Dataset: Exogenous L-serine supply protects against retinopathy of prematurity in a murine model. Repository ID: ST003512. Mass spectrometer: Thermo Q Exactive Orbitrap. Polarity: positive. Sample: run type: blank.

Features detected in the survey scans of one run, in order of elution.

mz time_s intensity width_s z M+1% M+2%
262.1500 865 1.1e4 58 - - -
221.8967 865 7.2e3 41 - - -
75.0558 865 6.9e3 84 - - -
164.9296 867 1.8e4 109 - - -
241.1287 868 1.3e4 8 - - -
112.0394 868 6.0e3 68 - - -
340.8833 870 7.3e3 26 - - -
129.1021 871 4.0e4 92 - - -
300.8907 871 1.3e4 87 - - -
324.1463 872 1.1e4 184 - - -
183.0998 872 6.1e3 69 - - -
219.1334 874 8.6e3 10 - - -
145.0131 875 2.6e4 12 - - -
177.1269 876 7.1e3 35 - - -
194.1017 876 6.1e3 22 - - -
259.1222 878 6.8e3 36 - - -
142.9478 879 5.3e4 113 - - -
164.1277 879 8.3e3 68 - - -
399.3459 879 7.2e3 88 - - -
118.0319 883 7.0e3 106 - - -
242.1046 883 6.4e3 36 - - -
185.1167 885 7.8e3 276 - - -
244.1899 885 7.7e3 68 - - -
252.9963 886 6.4e3 72 - - -
486.0622 887 2.0e4 10 - - -
235.1685 887 6.3e3 43 - - -
111.0806 887 6.0e3 43 - - -
274.2731 889 7.0e3 73 - - -
537.0976 890 2.5e4 12 2 48 -
388.3410 890 9.3e3 166 - - -
384.1138 890 8.6e3 5 - - -
548.0886 890 7.5e3 7 - - -
172.1691 890 6.4e3 55 - - -
356.2900 892 9.9e3 55 - - -
169.1331 892 7.0e3 102 - - -
167.0251 892 6.1e3 19 - - -
601.1939 893 9.3e3 25 - - -
162.1120 893 7.8e3 117 - - -
222.9791 897 6.4e3 22 - - -
159.0468 897 6.1e3 25 - - -
81.0704 898 7.0e3 131 - - -
365.1043 900 1.1e4 76 - - -
159.1124 900 7.8e3 15 - - -
298.0208 900 6.2e3 52 - - -
103.0868 901 2.6e4 23 - - -
298.9017 901 1.7e4 103 - - -
145.0126 903 1.8e4 19 - - -
294.8762 904 6.7e3 57 - - -
314.2680 904 6.2e3 37 - - -
180.9034 905 1.2e4 106 - - -
204.1337 905 6.1e3 19 - - -
323.0005 907 1.3e4 90 - - -
206.0241 907 1.3e4 152 - - -
140.9587 907 8.2e3 84 - - -
84.7693 907 7.0e3 25 - - -
132.0653 907 6.2e3 51 - - -
153.0906 907 6.0e3 26 - - -
146.1648 908 1.3e4 160 - - -
152.0913 908 9.4e3 152 - - -
314.8756 908 8.2e3 103 - - -
320.2421 908 8.2e3 99 - - -
116.0819 908 8.1e3 234 - - -
73.0847 908 8.0e3 158 - - -
94.0655 908 6.8e3 76 - - -
145.0133 909 2.6e4 15 - - -
161.1837 909 7.2e3 75 - - -
242.1046 909 6.5e3 46 - - -
288.2020 912 7.3e3 156 - - -
115.0867 912 6.8e3 52 - - -
164.0664 912 6.6e3 43 - - -
750.5605 912 6.4e3 43 - - -
256.9479 914 2.8e4 18 - - -
261.9034 914 1.4e4 15 - - -
200.0731 914 7.7e3 96 - - -
283.8852 914 7.6e3 18 - - -
205.1177 915 9.2e3 11 - - -
226.1293 915 6.9e3 116 - - -
259.1221 915 6.4e3 30 - - -
172.1691 915 6.0e3 14 - - -
219.8985 916 7.4e3 77 - - -
357.1459 916 6.9e3 18 - - -
353.9351 918 8.3e3 24 - - -
293.0624 918 7.6e3 130 - - -
324.8447 918 6.5e3 39 - - -
248.1113 918 6.4e3 58 - - -
78.3686 918 6.3e3 46 - - -
365.2717 918 6.1e3 18 - - -
617.9466 919 1.5e4 26 - - -
311.2613 919 6.7e3 41 - - -
322.8465 919 6.2e3 25 - - -
290.1449 921 1.7e4 10 - - -
138.0910 921 7.7e3 415 - - -
618.0716 922 1.3e4 24 - - -
356.2899 922 1.0e4 66 - - -
89.0713 922 9.9e3 358 - - -
182.1647 922 7.2e3 76 - - -
262.1390 923 1.9e4 11 - - -
230.0491 923 1.4e4 81 - - -
162.9286 923 1.2e4 69 - - -
617.8207 923 1.2e4 28 2 60 -
523.9968 923 1.1e4 19 - - -
140.1067 923 9.4e3 222 - - -
226.0910 923 8.4e3 159 - - -
274.9308 923 7.8e3 87 - - -
706.3673 925 8.1e3 19 - - -
78.9847 925 7.2e3 48 - - -
123.0804 925 6.0e3 10 - - -
294.9717 926 7.9e3 79 - - -
396.9150 926 7.6e3 70 - - -
122.0080 926 7.2e3 127 - - -
316.2838 926 6.4e3 28 - - -
175.1436 926 6.2e3 35 - - -
224.0479 926 6.2e3 28 - - -
285.1467 929 9.9e3 104 - - -
202.9209 929 7.2e3 59 - - -
118.1227 930 9.5e3 55 - - -
296.0447 930 9.2e3 444 - - -
706.2227 930 8.8e3 13 - - -
242.9066 930 7.9e3 102 - - -
136.9496 930 7.4e3 50 - - -
259.1896 930 7.0e3 27 - - -
156.1491 933 8.4e3 152 - - -
170.0919 933 6.1e3 37 - - -
304.1605 934 3.5e4 13 - - -
705.9387 934 7.2e3 11 - - -
621.6929 936 1.2e4 11 - - -
72.0449 936 8.2e3 192 - - -
382.0135 937 3.1e4 11 - - -
73.0653 937 8.7e3 78 - - -
83.0496 937 7.9e3 242 - - -
286.0548 939 5.4e4 9 1 13 -
84.0449 939 4.2e4 10 - - -
276.1545 939 4.0e4 7 - - -
130.0497 939 3.3e4 11 - - -
422.0350 939 2.2e4 7 - - -
388.0216 939 2.0e4 11 - - -
240.0494 939 1.9e4 7 - - -
401.0492 939 1.8e4 9 - - -
166.0494 939 1.6e4 9 - - -
176.0337 939 1.4e4 9 - - -
400.0531 939 1.2e4 6 - - -
687.1083 939 9.0e3 6 - - -
138.0183 939 7.6e3 6 - - -
150.0263 939 6.3e3 39 - - -
423.0307 940 9.6e3 9 - - -
222.0389 940 8.3e3 6 - - -
150.0546 940 7.3e3 18 - - -
252.9964 940 6.5e3 32 - - -
204.0431 940 6.4e3 21 - - -
203.1384 940 6.3e3 51 - - -
112.0758 940 6.2e3 40 - - -
142.0972 940 6.2e3 11 - - -
144.9508 942 2.2e4 10 - - -
403.9954 942 9.3e3 10 - - -
341.0023 942 8.8e3 14 - - -
222.0241 942 6.0e3 10 - - -
709.7888 943 3.5e4 24 - - -
710.3632 943 1.9e4 11 - - -
993.7036 943 1.2e4 16 - - -
147.1124 943 1.1e4 153 - - -
993.5042 943 8.3e3 14 - - -
318.9668 943 6.2e3 8 - - -
621.4429 944 1.6e4 11 - - -
160.0752 944 1.2e4 19 - - -
827.7521 944 8.8e3 8 - - -
84.7699 944 6.4e3 14 - - -
282.0468 946 1.3e4 136 - - -
828.5891 946 1.0e4 17 - - -
78.3686 946 7.3e3 47 - - -
145.0139 947 2.4e4 21 - - -
621.3165 947 1.5e4 18 - - -
827.9191 947 1.1e4 36 2 121 -
74.1084 947 9.8e3 21 - - -
161.1837 947 7.2e3 50 - - -
710.0753 948 3.3e4 18 - - -
96.0115 948 8.3e3 171 - - -
621.1927 950 1.5e4 8 - - -
99.0807 950 6.0e3 33 - - -
828.2540 951 1.7e4 29 - - -
233.1489 953 1.7e4 10 - - -
828.0868 953 1.7e4 22 3 81 -
288.2748 954 9.8e3 140 - - -
188.1752 954 6.6e3 27 - - -
144.1016 954 6.4e3 11 - - -
282.0996 954 6.1e3 23 - - -
172.1691 954 6.0e3 36 - - -
709.9318 955 3.6e4 26 - - -
132.0473 955 6.2e3 10 - - -
105.9536 958 4.6e4 144 - - -
710.2185 958 2.6e4 25 - - -
144.9509 958 2.2e4 25 - - -
190.0502 958 2.1e4 155 - - -
621.5676 958 1.6e4 26 - - -
709.6457 958 1.3e4 36 - - -
215.1570 958 6.9e3 39 - - -
277.0885 960 1.9e4 147 - - -
359.0245 960 8.8e3 112 - - -
147.0124 961 1.1e4 160 - - -
74.1085 961 1.0e4 30 - - -
294.8762 961 9.3e3 51 - - -
178.9024 961 6.2e3 21 - - -
227.1131 961 6.1e3 22 - - -
297.0214 962 5.1e4 145 - - -
307.0266 962 2.5e4 144 - - -
391.9596 962 7.6e3 102 - - -
144.9272 964 4.5e4 56 - - -
286.0409 964 8.9e3 93 - - -
202.9209 964 8.2e3 51 - - -
316.2837 964 6.9e3 58 - - -
225.1954 964 6.6e3 112 - - -
311.2612 965 8.0e3 51 - - -
143.1541 966 8.0e3 135 - - -
365.0474 968 1.7e4 54 - - -
278.9023 968 1.6e4 52 - - -
126.1276 968 1.4e4 166 - - -
299.9634 968 8.2e3 50 - - -
349.0735 969 3.2e4 137 - - -
253.9451 969 1.3e4 54 - - -
248.1113 969 8.3e3 45 - - -
136.9495 969 8.0e3 50 - - -
300.8908 969 7.4e3 45 - - -
196.9538 969 7.2e3 122 - - -
244.1899 969 6.8e3 173 - - -
276.1069 969 6.5e3 34 - - -
81.0704 969 6.1e3 36 - - -
279.0108 970 1.8e4 137 - - -
298.9018 970 1.6e4 53 - - -
332.9516 970 1.2e4 130 - - -
241.0308 970 9.0e3 133 - - -
212.0942 970 8.7e3 166 - - -
180.9034 970 8.0e3 51 - - -
175.1185 972 4.0e4 166 - - -
89.1078 972 3.3e4 163 - - -
275.9270 972 1.5e4 40 - - -
220.9901 972 1.2e4 57 - - -
274.9308 972 9.0e3 48 - - -
164.1358 972 7.6e3 322 - - -
171.9589 972 6.7e3 50 - - -
240.9973 973 1.3e4 75 - - -
231.0464 973 1.2e4 100 - - -
235.1685 973 7.0e3 115 - - -
240.0001 975 2.2e4 131 - - -
218.9357 975 1.3e4 118 - - -
160.9009 975 1.3e4 98 - - -
396.9151 975 1.1e4 36 - - -
274.8929 975 9.4e3 100 - - -
188.1752 975 6.3e3 25 - - -
171.0993 975 6.0e3 47 - - -
245.0234 976 4.3e4 56 - - -
264.0364 976 6.7e3 51 - - -
104.0371 976 6.4e3 54 - - -
242.9066 977 7.0e3 51 - - -
285.0069 977 6.3e3 51 - - -
179.9773 977 6.0e3 96 - - -
322.8465 977 6.0e3 5 - - -
277.9815 979 1.0e4 122 - - -
387.1385 979 7.7e3 10 - - -
240.0039 979 7.3e3 117 - - -
130.9327 979 6.9e3 50 - - -
113.0540 979 6.8e3 67 - - -
208.9902 979 6.3e3 35 - - -
258.9459 979 6.1e3 44 - - -
318.9668 979 6.1e3 28 - - -
299.0188 980 7.0e3 101 - - -
169.1330 980 6.7e3 107 - - -
750.5610 980 6.1e3 18 - - -
254.9744 981 3.7e4 147 - - -
144.9499 981 2.4e4 7 - - -
316.9778 981 2.2e4 124 - - -
78.9562 981 1.6e4 54 - - -
146.9474 981 1.1e4 56 - - -
433.3301 981 8.9e3 171 - - -
235.0601 983 3.3e4 154 - - -
242.9720 983 1.6e4 50 - - -
202.1907 983 1.3e4 214 - - -
140.9587 983 8.8e3 48 - - -
105.1024 984 1.0e4 53 - - -
225.1953 984 6.5e3 41 - - -
178.9025 984 6.4e3 19 - - -
144.9507 986 2.4e4 10 - - -
283.0442 986 1.1e4 141 - - -
294.9716 986 9.5e3 53 - - -
218.8949 986 6.6e3 12 - - -
710.0760 986 6.0e3 11 - - -
112.0870 987 2.8e4 29 - - -
230.0529 987 2.6e4 55 - - -
282.0509 987 8.3e3 109 - - -
75.0761 988 2.7e4 22 - - -
120.0948 988 1.1e4 25 - - -
137.1071 988 6.7e3 39 - - -
136.1118 988 6.6e3 216 - - -
105.0742 991 6.3e3 24 - - -
107.0857 991 6.0e3 25 - - -
105.9536 993 4.3e4 22 - - -
210.0965 993 1.2e4 33 - - -
229.1427 993 8.2e3 182 - - -
191.1101 993 7.3e3 53 - - -
103.0868 993 6.5e3 19 - - -
170.0919 993 6.4e3 37 - - -
145.0128 994 2.5e4 18 - - -
372.1492 994 2.1e4 12 - - -
322.8462 994 6.2e3 9 - - -
145.0137 995 2.6e4 29 - - -
74.1085 995 1.1e4 31 - - -
292.1201 995 7.2e3 30 - - -
177.0864 995 7.0e3 15 - - -
279.9138 997 2.9e4 26 - - -
341.8604 997 2.4e4 27 - - -
307.9449 997 1.8e4 19 - - -
546.7496 997 1.3e4 26 - - -
264.8916 997 1.2e4 23 - - -
356.8382 997 1.1e4 27 - - -
316.8170 997 9.9e3 44 - - -
562.7244 997 9.0e3 22 - - -
781.6919 997 8.6e3 11 - - -
185.0761 997 7.8e3 29 - - -
322.0758 997 7.6e3 20 - - -
280.8592 997 7.3e3 23 - - -
535.7870 997 7.0e3 12 - - -
340.8645 998 4.5e4 29 - - -
319.8786 998 4.3e4 25 - - -
360.9050 998 3.9e4 25 - - -
524.7679 998 3.3e4 19 - - -
502.7860 998 3.0e4 9 - - -
262.0497 998 3.0e4 25 - - -
754.7550 998 1.6e4 7 - - -
285.9630 998 1.6e4 20 - - -
540.7429 998 1.4e4 8 - - -
535.7760 998 1.2e4 8 - - -
359.9453 998 1.1e4 20 - - -
776.7367 998 1.1e4 9 - - -
258.9289 998 9.0e3 16 - - -
437.9228 998 8.8e3 22 - - -
204.0860 998 7.9e3 22 - - -
224.9874 998 7.7e3 45 - - -
759.7110 998 7.0e3 5 - - -
187.1435 998 6.4e3 56 - - -
172.0963 999 2.9e4 110 - - -
131.1177 999 1.9e4 36 - - -
150.0263 999 7.5e3 58 - - -
195.0870 999 6.6e3 70 - - -
382.3150 999 6.4e3 26 - - -
144.0652 1001 7.0e3 17 - - -
159.0467 1001 6.7e3 53 - - -
540.7320 1001 6.2e3 9 - - -
192.0318 1001 6.1e3 23 - - -
115.0866 1002 9.8e3 44 - - -
126.0660 1002 7.1e3 81 - - -
252.1253 1003 9.0e3 347 - - -
81.0703 1003 8.5e3 136 - - -
160.1440 1003 6.7e3 13 - - -
111.0805 1003 6.2e3 34 - - -
224.0441 1005 1.2e4 66 - - -
147.0760 1005 8.5e3 56 - - -
364.9007 1005 7.5e3 22 - - -
293.1152 1006 7.1e3 13 - - -
112.0394 1006 6.6e3 52 - - -
302.8413 1006 6.2e3 14 - - -
174.9720 1007 5.0e4 386 - - -
198.9874 1007 1.9e4 324 - - -
174.1596 1007 1.7e4 84 - - -
362.8461 1007 1.5e4 29 - - -
325.8956 1007 9.6e3 26 - - -
378.8202 1007 7.4e3 27 - - -
259.1894 1007 7.2e3 24 - - -
382.8869 1007 6.8e3 20 - - -
357.8343 1007 6.2e3 24 - - -
306.8510 1009 3.7e4 48 - - -
148.0600 1009 3.4e4 40 - - -
322.8250 1009 2.5e4 47 - - -
217.1540 1009 2.0e4 45 - - -
118.0319 1009 7.0e3 66 - - -
328.8329 1009 6.8e3 44 - - -
144.9497 1010 2.5e4 41 - - -
286.1127 1010 1.3e4 40 - - -
228.1447 1010 1.1e4 15 - - -
166.0858 1010 1.0e4 73 - - -
177.0572 1010 6.7e3 22 - - -
74.0853 1011 1.0e4 56 - - -
338.7990 1011 6.4e3 47 - - -
304.1233 1013 2.4e4 19 - - -
145.0140 1013 2.2e4 10 - - -
74.1087 1013 8.9e3 10 - - -
224.0479 1013 7.3e3 121 - - -
204.0136 1013 7.1e3 87 - - -
200.0078 1013 6.8e3 85 - - -
99.0807 1013 6.3e3 26 - - -
184.0599 1013 6.2e3 48 - - -
276.1069 1013 6.1e3 96 - - -
120.0807 1014 1.1e4 48 - - -
190.1261 1014 9.8e3 45 - - -
204.0431 1014 7.4e3 60 - - -
148.0964 1014 7.1e3 47 - - -
242.1046 1014 6.7e3 33 - - -
203.1384 1016 7.0e3 69 - - -
154.1334 1016 6.4e3 56 - - -
134.0266 1016 6.2e3 26 - - -
100.0395 1016 6.0e3 18 - - -
311.2612 1017 6.9e3 62 - - -
252.9963 1017 6.1e3 77 - - -
